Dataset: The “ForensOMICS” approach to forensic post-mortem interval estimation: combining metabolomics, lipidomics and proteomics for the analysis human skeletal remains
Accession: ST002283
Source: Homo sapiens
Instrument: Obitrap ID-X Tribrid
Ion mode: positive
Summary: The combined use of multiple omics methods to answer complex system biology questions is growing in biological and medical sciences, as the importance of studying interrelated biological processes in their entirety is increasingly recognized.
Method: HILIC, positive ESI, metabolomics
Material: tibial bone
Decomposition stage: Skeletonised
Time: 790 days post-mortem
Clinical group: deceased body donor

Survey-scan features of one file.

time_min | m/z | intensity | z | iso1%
4.69 | 156.0762 | 5.1e4 | - | -
4.70 | 377.1427 | 2.8e5 | 1 | 16
4.70 | 535.9003 | 2.3e5 | - | -
4.70 | 558.4153 | 1.5e5 | - | -
4.70 | 339.1655 | 1.4e5 | - | -
4.70 | 199.0707 | 1.4e5 | - | -
4.70 | 469.3598 | 9.6e4 | - | -
4.70 | 280.1260 | 9.6e4 | - | -
4.70 | 292.1259 | 9.0e4 | - | -
4.70 | 378.1742 | 8.7e4 | - | -
4.70 | 413.2137 | 8.5e4 | - | -
4.70 | 863.5335 | 8.2e4 | - | -
4.70 | 254.0529 | 8.0e4 | - | -
4.70 | 400.2184 | 7.8e4 | - | -
4.70 | 159.0759 | 7.8e4 | - | -
4.70 | 337.1476 | 6.5e4 | - | -
4.70 | 144.1378 | 6.4e4 | - | -
4.70 | 555.8536 | 6.4e4 | - | -
4.70 | 430.2286 | 6.3e4 | - | -
4.70 | 539.7169 | 6.2e4 | - | -
4.70 | 134.1171 | 6.0e4 | - | -
4.70 | 569.0673 | 5.9e4 | - | -
4.70 | 343.1605 | 5.4e4 | - | -
4.70 | 788.4771 | 5.3e4 | - | -
4.70 | 171.0759 | 5.2e4 | - | -
4.70 | 305.3025 | 5.1e4 | - | -
4.70 | 885.5472 | 4.6e4 | - | -
4.70 | 328.2319 | 4.5e4 | - | -
4.71 | 216.0971 | 2.2e5 | - | -
4.72 | 309.2260 | 7.7e4 | - | -
4.72 | 453.2448 | 4.7e4 | - | -
4.72 | 225.0949 | 4.4e4 | - | -
4.73 | 356.1918 | 5.9e4 | - | -
4.74 | 363.1649 | 1.1e5 | - | -
4.74 | 170.0918 | 5.7e4 | - | -
4.75 | 329.1919 | 1.2e5 | - | -
4.75 | 309.0948 | 7.9e4 | - | -
4.75 | 761.5378 | 4.8e4 | - | -
4.75 | 300.1543 | 4.6e4 | - | -
4.76 | 173.4599 | 1.5e5 | - | -
4.76 | 183.0756 | 1.4e5 | - | -
4.76 | 270.1438 | 1.3e5 | - | -
4.76 | 514.2254 | 6.1e4 | - | -
4.76 | 414.3206 | 5.7e4 | - | -
4.76 | 296.1593 | 5.3e4 | - | -
4.76 | 385.1475 | 4.6e4 | - | -
4.77 | 271.1390 | 1.8e5 | 1 | 18
4.77 | 226.1177 | 1.5e5 | - | -
4.77 | 607.4274 | 1.4e5 | - | -
4.77 | 316.1966 | 8.9e4 | - | -
4.77 | 330.2123 | 6.0e4 | - | -
4.78 | 130.0969 | 2.4e5 | - | -
4.79 | 371.1918 | 8.6e4 | - | -
4.79 | 201.1338 | 5.2e4 | - | -
4.80 | 226.0677 | 6.9e4 | - | -
4.80 | 345.1758 | 6.3e4 | - | -
4.82 | 129.0845 | 1.7e5 | - | -
4.83 | 797.4952 | 1.1e5 | - | -
4.83 | 305.1560 | 6.7e4 | - | -
4.83 | 582.3696 | 5.9e4 | - | -
4.84 | 351.1631 | 3.0e5 | 1 | 14
4.84 | 312.1543 | 2.0e5 | 1 | 11
4.84 | 442.2286 | 1.4e5 | 1 | 28
4.84 | 105.0654 | 5.8e4 | - | -
4.84 | 425.3100 | 5.2e4 | - | -
4.84 | 273.1548 | 4.8e4 | - | -
4.85 | 311.1703 | 1.5e5 | 1 | 15
4.85 | 256.1283 | 7.1e4 | - | -
4.85 | 295.1367 | 6.5e4 | - | -
4.86 | 245.1599 | 9.4e4 | - | -
4.86 | 468.2439 | 7.0e4 | - | -
4.87 | 129.0783 | 8.2e4 | - | -
4.87 | 111.0548 | 7.7e4 | - | -
4.87 | 241.1287 | 6.8e4 | - | -
4.90 | 128.0868 | 5.8e4 | - | -
4.91 | 212.1023 | 2.5e5 | - | -
4.91 | 252.0946 | 2.1e5 | - | -
4.91 | 245.1236 | 1.1e5 | - | -
4.91 | 230.1127 | 8.2e4 | - | -
4.91 | 453.7840 | 7.9e4 | - | -
4.91 | 637.1128 | 6.7e4 | - | -
4.91 | 283.0793 | 4.4e4 | - | -
4.92 | 199.1071 | 8.5e4 | - | -
4.92 | 213.0862 | 7.8e4 | - | -
4.92 | 185.0913 | 6.3e4 | - | -
4.93 | 228.0971 | 2.9e5 | 1 | 16
4.93 | 171.1235 | 2.2e5 | - | -
4.93 | 279.1694 | 1.6e5 | 1 | 18
4.93 | 174.1231 | 1.3e5 | - | -
4.93 | 330.1649 | 1.1e5 | - | -
4.93 | 423.2742 | 9.5e4 | - | -
4.93 | 311.1372 | 9.1e4 | - | -
4.93 | 200.1023 | 7.8e4 | - | -
4.93 | 319.1172 | 7.0e4 | - | -
4.93 | 290.1813 | 6.1e4 | - | -
4.93 | 464.6327 | 4.9e4 | - | -
4.93 | 798.4988 | 4.6e4 | - | -
4.93 | 167.0810 | 4.5e4 | - | -
4.94 | 450.1620 | 1.2e5 | - | -
4.94 | 218.1379 | 9.7e4 | - | -
4.94 | 393.2091 | 6.6e4 | - | -
4.94 | 349.1825 | 5.7e4 | - | -
4.94 | 462.2258 | 5.6e4 | - | -
4.94 | 435.1509 | 5.3e4 | - | -
4.94 | 426.2342 | 5.0e4 | - | -
4.94 | 456.2443 | 5.0e4 | - | -
4.95 | 229.1208 | 2.5e5 | - | -
4.95 | 185.0623 | 1.3e5 | - | -
4.95 | 330.1759 | 4.9e4 | - | -
4.96 | 550.1752 | 2.2e5 | - | -
4.96 | 222.0190 | 1.8e5 | - | -
4.96 | 470.2190 | 1.4e5 | - | -
4.96 | 755.2127 | 1.4e5 | 1 | 34
4.96 | 534.2189 | 1.1e5 | - | -
4.96 | 367.1199 | 9.1e4 | - | -
4.96 | 612.3333 | 8.5e4 | - | -
4.96 | 405.0755 | 8.0e4 | - | -
4.96 | 131.0810 | 7.1e4 | - | -
4.96 | 588.1312 | 5.3e4 | - | -
4.96 | 313.1495 | 4.7e4 | - | -
4.96 | 249.0286 | 4.5e4 | - | -
4.97 | 285.1218 | 1.3e5 | - | -
4.97 | 946.1505 | 4.8e4 | - | -
4.99 | 187.1069 | 9.7e4 | - | -
4.99 | 264.1122 | 9.5e4 | - | -
4.99 | 385.1714 | 7.8e4 | - | -
4.99 | 482.2601 | 4.8e4 | - | -
5.01 | 245.1851 | 8.9e4 | - | -
5.01 | 543.3385 | 4.8e4 | - | -
5.02 | 270.1439 | 1.9e5 | - | -
5.02 | 297.1547 | 1.8e5 | - | -
5.02 | 355.2080 | 1.3e5 | - | -
5.02 | 319.1366 | 1.3e5 | - | -
5.02 | 449.2109 | 1.2e5 | - | -
5.02 | 143.1174 | 1.1e5 | - | -
5.02 | 722.5078 | 8.5e4 | - | -
5.02 | 328.1965 | 8.2e4 | - | -
5.02 | 292.1258 | 7.8e4 | - | -
5.02 | 267.1441 | 7.3e4 | - | -
5.02 | 342.2124 | 5.9e4 | - | -
5.02 | 627.0996 | 4.8e4 | - | -
5.02 | 492.3757 | 4.7e4 | - | -
5.02 | 864.0359 | 4.5e4 | - | -
5.03 | 422.2003 | 5.8e4 | - | -
5.04 | 285.1547 | 7.0e4 | - | -
5.05 | 427.2289 | 1.2e5 | 1 | 23
5.05 | 307.1367 | 6.3e4 | - | -
5.05 | 141.1017 | 5.7e4 | - | -
5.06 | 400.2183 | 7.2e4 | - | -
5.06 | 330.2124 | 5.4e4 | - | -
5.07 | 255.1119 | 1.0e5 | 1 | 23
5.08 | 478.1896 | 2.1e5 | 1 | 29
5.09 | 456.2080 | 1.6e5 | 1 | 27
5.09 | 666.4668 | 5.9e4 | - | -
5.09 | 611.7198 | 5.4e4 | - | -
5.10 | 514.2257 | 3.3e5 | 1 | 24
5.11 | 353.1446 | 5.1e4 | - | -
5.12 | 326.3770 | 2.7e5 | - | -
5.12 | 792.5602 | 2.6e5 | - | -
5.12 | 572.4304 | 2.3e5 | - | -
5.12 | 860.6632 | 2.3e5 | - | -
5.12 | 857.5959 | 2.2e5 | - | -
5.12 | 821.5674 | 2.1e5 | 1 | 45
5.12 | 753.4685 | 1.9e5 | - | -
5.12 | 879.6098 | 1.8e5 | - | -
5.12 | 836.5865 | 1.5e5 | - | -
5.12 | 491.8742 | 1.5e5 | - | -
5.12 | 580.4277 | 1.4e5 | - | -
5.12 | 949.7200 | 1.3e5 | - | -
5.12 | 640.5336 | 1.3e5 | 1 | 53
5.12 | 341.1811 | 1.2e5 | - | -
5.12 | 305.1560 | 1.0e5 | - | -
5.12 | 524.7065 | 9.8e4 | - | -
5.12 | 793.0624 | 9.3e4 | - | -
5.12 | 475.2175 | 8.9e4 | - | -
5.12 | 468.3885 | 8.5e4 | - | -
5.12 | 453.7842 | 8.4e4 | - | -
5.12 | 424.3628 | 8.2e4 | - | -
5.12 | 556.4398 | 7.9e4 | - | -
5.12 | 494.3169 | 7.8e4 | - | -
5.12 | 865.5930 | 7.7e4 | - | -
5.12 | 710.4464 | 7.6e4 | - | -
5.12 | 729.5892 | 7.4e4 | - | -
5.12 | 625.7271 | 7.1e4 | - | -
5.12 | 393.2094 | 7.1e4 | - | -
5.12 | 666.4203 | 7.0e4 | - | -
5.12 | 349.1826 | 7.0e4 | - | -
5.12 | 283.1391 | 6.9e4 | - | -
5.12 | 363.1632 | 6.8e4 | - | -
5.12 | 197.1027 | 6.1e4 | - | -
5.12 | 584.4710 | 6.0e4 | - | -
5.12 | 666.1289 | 5.4e4 | - | -
5.12 | 716.4340 | 5.4e4 | - | -
5.12 | 909.6200 | 5.2e4 | - | -
5.12 | 760.4608 | 5.2e4 | - | -
5.12 | 372.2588 | 4.9e4 | - | -
5.12 | 469.8612 | 4.9e4 | - | -
5.12 | 185.1390 | 4.9e4 | - | -
5.12 | 274.2731 | 4.5e4 | - | -
5.12 | 688.4832 | 4.4e4 | - | -
